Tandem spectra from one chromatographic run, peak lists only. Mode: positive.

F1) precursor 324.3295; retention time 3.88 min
Product m/z;norm. int.
57.0341;9
86.0976;30
88.1114;22
113.0592;14
123.0837;13
139.0334;28
149.0222;246
205.0816;131
240.1441;9
242.2489;14
279.1617;161
307.1838;47
324.3268;999

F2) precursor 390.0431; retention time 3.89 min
Product m/z;norm. int.
55.0535;135
71.0894;51
129.0587;69
130.0579;486
207.0329;263
261.2024;295
355.0664;115
355.2713;344
372.3314;235
373.3118;999
373.3270;529

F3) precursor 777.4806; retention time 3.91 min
Product m/z;norm. int.
163.1093;44
179.1065;100
217.1547;57
217.1714;17
219.1756;421
346.1714;21
468.2137;30
468.2352;21
524.2780;137
536.2001;22
592.2723;89
630.3105;33
648.3322;299
648.3589;48
662.5991;53
686.3877;26
704.3810;104
704.4213;42
717.4615;17
742.4412;42
759.4913;22
777.4844;999

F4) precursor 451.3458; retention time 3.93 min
Product m/z;norm. int.
59.0627;252
60.0633;19
60.0673;14
60.0836;21
102.1301;10
109.1033;10
135.1226;12
149.0214;10
150.0250;34
266.2448;12
301.1304;17
352.3876;38
357.2970;19
392.2878;40
409.2646;15
433.3631;31
434.3769;21
434.3947;61
451.3457;999

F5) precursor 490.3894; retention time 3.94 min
Product m/z;norm. int.
83.0875;40
100.1121;298
133.0721;18
149.0190;22
204.9796;22
317.1003;11
318.0958;11
335.1266;22
361.1818;29
391.2859;38
417.2445;25
455.3285;50
455.3578;22
473.2014;13
473.2816;47
473.3104;37
473.3253;33
490.3932;999

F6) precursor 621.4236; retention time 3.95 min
Product m/z;norm. int.
59.0616;46
59.0707;6
231.0667;16
231.1761;7
312.3365;24
523.3530;21
526.2096;5
526.2395;47
556.2601;27
556.2868;21
561.2356;21
561.3641;21
577.2850;49
619.4263;22
621.4246;999

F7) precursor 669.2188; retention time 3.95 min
Product m/z;norm. int.
59.0632;350
219.1443;63
219.1731;999
279.0990;158
392.2794;56
413.2560;144
503.0738;32
596.3662;507
650.8905;144
652.3399;60
652.3677;145
669.2151;848

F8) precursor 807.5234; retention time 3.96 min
Product m/z;norm. int.
149.0292;9
184.0736;37
184.0821;7
219.1714;119
413.2698;47
414.2810;25
415.2655;29
416.2665;25
416.2829;16
417.3405;20
417.3837;10
437.1971;5
606.5649;6
706.4678;13
789.4932;20
789.8818;7
790.4965;52
807.5303;999

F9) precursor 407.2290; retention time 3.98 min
Product m/z;norm. int.
57.0723;51
59.0644;121
71.0958;144
78.9674;87
87.0554;103
108.9769;84
129.1021;189
136.9704;999
149.0257;125
164.9656;678
182.9775;769
194.0110;53
217.9669;57
222.0908;76
295.0956;183
295.1111;168
301.1549;155
319.2642;68
324.1656;92
346.9091;63
389.3344;76
390.3725;126

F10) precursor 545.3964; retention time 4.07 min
Product m/z;norm. int.
149.0773;49
267.2760;55
296.2907;33
338.3055;203
377.0825;30
415.3345;999
527.3828;689
545.3890;847

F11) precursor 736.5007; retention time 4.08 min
Product m/z;norm. int.
413.2712;198
551.4586;473
676.3804;66
718.4725;23
718.4942;114
736.5066;999

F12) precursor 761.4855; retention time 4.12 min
Product m/z;norm. int.
179.1058;42
219.1739;850
688.3954;38
744.4564;113
761.4852;999

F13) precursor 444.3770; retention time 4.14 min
Product m/z;norm. int.
59.0620;73
74.0982;112
88.1154;96
145.0865;175
185.1184;87
239.2460;41
263.1016;36
265.2500;118
293.2558;34
301.1357;47
302.1505;47
311.2889;47
339.2873;366
339.3016;62
409.3340;999
409.3668;59
426.3332;55
427.3006;88
427.3599;367
427.3827;316
444.3777;612

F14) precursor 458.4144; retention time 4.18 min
Product m/z;norm. int.
88.1136;930
121.0657;31
133.0911;32
315.1724;125
398.2925;105
398.3434;100
416.3366;34
423.3198;40
423.3454;46
423.3867;34
441.3114;74
458.4166;999

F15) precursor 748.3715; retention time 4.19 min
Product m/z;norm. int.
164.1128;16
184.0697;15
219.1711;163
220.1774;208
221.1806;88
222.1906;12
238.0217;17
294.0910;34
322.1241;32
353.1799;10
378.1613;14
378.1862;16
393.3065;15
413.2551;19
443.2537;12
486.1354;25
486.1513;21
542.2042;119
633.5687;28
675.3925;68
731.4609;60
748.3751;999

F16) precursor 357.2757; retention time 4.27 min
Product m/z;norm. int.
59.0664;16
119.0868;22
128.9527;46
145.1002;16
147.1202;16
187.1465;37
217.1566;20
256.9681;33
267.2130;33
296.9567;23
316.0418;12
339.2865;112
340.2934;37
340.3444;366
357.2762;999

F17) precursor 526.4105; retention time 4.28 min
Product m/z;norm. int.
59.0642;11
115.0772;10
133.0615;16
169.0873;18
177.0925;238
197.0852;16
256.2629;140
301.1372;12
327.1756;123
351.1289;17
464.2420;20
473.4348;10
508.3888;21
509.1911;10
509.3918;26
526.4082;999

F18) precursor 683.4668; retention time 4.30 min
Product m/z;norm. int.
59.0626;28
88.1124;31
119.0838;28
120.0889;14
133.0657;26
237.1634;26
238.1687;13
307.1223;18
411.1762;19
412.1735;21
430.2030;17
441.1986;21
531.2719;14
532.2692;16
532.2935;12
545.2598;16
621.2543;15
641.2756;17
642.2770;202
666.3516;216
666.4612;28
683.4604;999

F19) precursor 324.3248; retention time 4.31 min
Product m/z;norm. int.
86.0957;13
149.0225;120
156.1470;6
205.0859;37
223.1084;10
263.9870;11
279.0863;11
279.1626;88
282.1514;9
282.1707;6
282.1840;6
289.1676;8
324.3259;999

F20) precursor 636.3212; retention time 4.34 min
Product m/z;norm. int.
576.3316;45
589.2673;40
589.2911;72
619.2939;999
636.3199;126

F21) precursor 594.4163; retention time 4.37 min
Product m/z;norm. int.
119.0870;249
487.0501;81
577.3849;999
594.4136;885

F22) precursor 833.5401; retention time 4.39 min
Product m/z;norm. int.
163.1090;13
219.1718;155
362.1649;16
413.2589;21
415.2713;11
442.2964;15
468.2004;10
524.2673;31
542.2926;28
630.3162;13
686.3812;47
686.4142;16
704.3663;21
704.3950;111
742.4333;18
760.4333;36
760.4622;36
774.5986;10
798.4970;20
816.5250;28
830.8714;10
833.5412;999

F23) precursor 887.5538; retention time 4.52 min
Product m/z;norm. int.
385.2741;469
386.2774;999
387.2793;759
388.2836;268
852.5116;150
870.5291;534
887.5527;812

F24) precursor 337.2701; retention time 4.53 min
Product m/z;norm. int.
59.0627;999
254.1476;131
279.1037;59
303.3013;91
321.3143;94

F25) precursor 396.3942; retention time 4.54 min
Product m/z;norm. int.
59.0634;999
338.3385;112
396.3922;893

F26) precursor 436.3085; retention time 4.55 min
Product m/z;norm. int.
71.0847;13
98.9765;13
149.0239;112
167.0327;27
261.1517;18
279.1538;20
372.2648;12
374.2734;47
376.2860;401
377.1205;13
391.2844;125
418.1672;16
418.3798;12
419.1657;301
419.3136;81
436.3100;999

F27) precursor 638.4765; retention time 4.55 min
Product m/z;norm. int.
301.1413;119
377.0913;37
621.3098;999

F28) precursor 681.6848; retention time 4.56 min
Product m/z;norm. int.
344.3492;999
552.3224;43
621.3094;306
664.4543;154
681.6876;333

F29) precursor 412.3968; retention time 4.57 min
Product m/z;norm. int.
57.0730;47
67.0558;148
68.0599;32
81.0717;41
109.1014;999
110.1040;418
127.1113;230
128.1153;64
267.2701;50
268.2636;40
268.2769;42
338.3349;31
376.2905;96
394.3771;422
395.3890;228

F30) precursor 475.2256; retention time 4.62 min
Product m/z;norm. int.
147.0204;57
362.1953;48
363.1027;64
363.1977;55
417.1584;78
418.1617;273
419.1646;999
419.2618;35
475.2245;740

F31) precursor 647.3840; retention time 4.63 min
Product m/z;norm. int.
527.3448;17
589.3996;6
630.4811;6
647.3919;999

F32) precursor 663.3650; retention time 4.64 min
Product m/z;norm. int.
59.0631;24
279.1109;10
323.2268;10
326.3511;8
383.1310;15
385.2474;7
439.1912;15
439.2181;6
495.2679;112
509.1839;18
547.3318;8
551.3292;85
603.3626;9
605.3066;43
607.3851;96
607.4146;22
621.3159;94
622.3040;48
622.3369;21
663.3669;999

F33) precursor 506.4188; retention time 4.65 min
Product m/z;norm. int.
83.0856;21
88.1116;410
111.0428;37
265.0615;38
321.1158;281
377.0812;249
377.1891;203
433.1524;388
433.2515;291
471.2325;126
489.2043;64
489.2217;129
489.3085;572
489.3441;77
506.4236;999

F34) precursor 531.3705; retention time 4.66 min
Product m/z;norm. int.
59.0631;156
119.0849;92
133.0646;50
496.3882;16
496.4196;49
531.3674;999

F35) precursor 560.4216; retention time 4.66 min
Product m/z;norm. int.
88.1152;190
560.4265;999

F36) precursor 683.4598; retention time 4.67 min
Product m/z;norm. int.
454.1265;31
455.1281;31
510.1878;123
511.1908;179
566.2502;64
567.2536;169
621.3104;39
622.3135;190
623.3166;999

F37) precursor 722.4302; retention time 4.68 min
Product m/z;norm. int.
102.1283;245
509.1841;73
565.2461;59
621.3080;999
722.4221;835

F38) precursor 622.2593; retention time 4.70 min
Product m/z;norm. int.
215.1431;66
216.1462;54
223.0519;215
224.0553;112
241.0628;34
271.2061;126
272.2093;154
279.1147;200
280.1178;161
335.1770;187
336.1813;223
397.0597;68
398.0649;67
433.1546;77
434.1587;93
453.1224;230
454.1267;332
509.1854;501
510.1885;999
565.2490;209
566.2509;814
620.3301;49

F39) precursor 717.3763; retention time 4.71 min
Product m/z;norm. int.
97.0765;340
184.0726;186
451.1564;13
643.2889;23
659.2628;126
700.5184;24
717.3775;999

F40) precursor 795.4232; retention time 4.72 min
Product m/z;norm. int.
175.1189;999
337.2751;156
361.2727;102
735.2531;124
795.4203;647

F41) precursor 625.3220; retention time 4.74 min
Product m/z;norm. int.
223.0510;17
224.0559;19
225.0573;12
273.2104;9
279.1141;12
280.1173;10
281.1209;13
282.1271;10
335.1790;11
338.1882;11
453.1214;11
455.1228;17
456.1319;31
457.1345;21
509.1793;37
511.1874;25
512.1964;91
513.1946;121
565.2436;119
568.2573;57
569.2581;102
625.3202;999

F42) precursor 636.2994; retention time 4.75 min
Product m/z;norm. int.
337.1562;102
509.1717;67
509.1978;39
522.9593;107
565.2295;62
565.2548;81
619.2956;859
619.4510;65
621.3111;999
622.3209;91

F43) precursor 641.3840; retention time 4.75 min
Product m/z;norm. int.
455.1266;34
511.1907;110
512.1926;150
567.2527;55
568.2559;156
623.3130;77
624.3184;999

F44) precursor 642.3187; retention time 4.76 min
Product m/z;norm. int.
512.1935;95
513.1954;99
568.2518;59
569.2603;108
624.3242;114
625.3204;999

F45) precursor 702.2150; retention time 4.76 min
Product m/z;norm. int.
207.0273;23
221.0809;17
223.0620;90
266.9976;84
281.0518;115
297.0824;54
341.0178;167
355.0694;369
371.1009;408
415.0386;21
429.0886;316
445.1190;341
503.1199;13
519.1495;26
643.2953;278
644.2944;397
667.1725;106
685.1746;26
702.2113;999

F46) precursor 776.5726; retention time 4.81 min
Product m/z;norm. int.
156.1108;9
184.0725;137
591.5366;10
661.6081;9
735.2705;9
758.5665;150
776.5765;999

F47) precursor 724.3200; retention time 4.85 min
Product m/z;norm. int.
102.1284;48
103.0869;9
103.1311;14
223.0511;10
279.1143;24
288.0849;12
297.1251;14
344.1411;7
353.1911;7
509.1898;11
567.2632;8
621.2994;15
621.3207;7
622.3157;24
623.3202;55
667.2108;7
683.2336;196
724.3190;999

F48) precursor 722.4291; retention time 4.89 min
Product m/z;norm. int.
101.1075;7
102.1284;193
509.1829;11
565.2482;8
621.3090;142
722.4301;999

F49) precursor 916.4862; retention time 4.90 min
Product m/z;norm. int.
279.1587;36
509.1873;53
565.2462;112
621.3096;999
638.3359;319
916.4913;89

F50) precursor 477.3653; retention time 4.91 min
Product m/z;norm. int.
59.0633;325
149.0240;11
181.0820;14
215.1441;11
223.0533;11
271.2066;18
279.1125;26
305.0267;11
335.1712;36
348.1786;19
361.0858;28
361.1111;24
373.0169;11
417.1587;85
421.2500;12
435.1807;18
459.3965;13
460.2998;48
475.8503;12
477.3700;999

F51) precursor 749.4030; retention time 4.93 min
Product m/z;norm. int.
87.0568;130
125.1086;19
129.1024;524
184.0734;23
643.2921;65
749.4078;999

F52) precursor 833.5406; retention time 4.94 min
Product m/z;norm. int.
212.1348;11
219.1742;85
361.2747;12
380.1809;22
413.2730;18
414.2696;26
442.3155;17
443.2984;17
542.2830;51
573.4756;14
598.3553;31
647.5040;38
648.3458;11
648.5083;355
648.5966;16
704.3933;12
760.4578;39
770.5163;34
816.5160;206
833.5303;999

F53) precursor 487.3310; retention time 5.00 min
Product m/z;norm. int.
97.0766;27
97.1016;18
263.0807;101
319.1469;201
375.2047;557
375.2310;26
431.2716;306
469.3234;39
470.3881;39
487.3300;999

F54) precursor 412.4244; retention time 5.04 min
Product m/z;norm. int.
59.0625;226
88.1122;13
123.1143;20
228.2270;14
297.2750;23
323.3066;81
324.3177;113
324.3285;16
377.3784;13
394.4163;18
395.3604;13
395.3896;417
412.4244;999

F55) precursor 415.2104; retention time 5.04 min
Product m/z;norm. int.
57.0784;34
85.0661;217
88.1088;105
107.0853;47
119.0863;999
133.0622;35
135.0797;261
185.1476;102
239.2380;162
281.1344;151
302.1479;130
323.3070;243
341.3080;674
341.3277;245
359.3109;327
397.3698;467
398.3048;105
398.3622;120
415.2134;598

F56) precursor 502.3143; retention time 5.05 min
Product m/z;norm. int.
71.0904;110
88.1139;530
121.0654;36
133.0875;38
359.2081;464
368.2810;188
485.3594;992
485.3831;288
502.3188;999

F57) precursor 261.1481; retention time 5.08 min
Product m/z;norm. int.
59.0588;63
98.9766;999
99.9809;285
140.0002;289
141.0074;387
158.9938;103
159.0339;617
160.0054;52
160.0381;516
160.0437;250

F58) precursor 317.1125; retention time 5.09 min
Product m/z;norm. int.
59.0626;6
98.9783;36
132.0664;25
196.9169;20
197.1051;20
256.9553;58
256.9721;138
257.0662;47
317.1149;999

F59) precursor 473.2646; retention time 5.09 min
Product m/z;norm. int.
59.0634;131
147.0235;44
361.1115;13
361.1930;29
413.2595;45
413.2760;57
417.1590;202
473.2638;999

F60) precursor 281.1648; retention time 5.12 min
Product m/z;norm. int.
121.0287;36
123.0349;36
149.0229;634
150.0266;779
151.0284;999
205.0856;54
206.0876;95
207.0935;182
281.1642;288

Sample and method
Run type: pooled QC
Dataset: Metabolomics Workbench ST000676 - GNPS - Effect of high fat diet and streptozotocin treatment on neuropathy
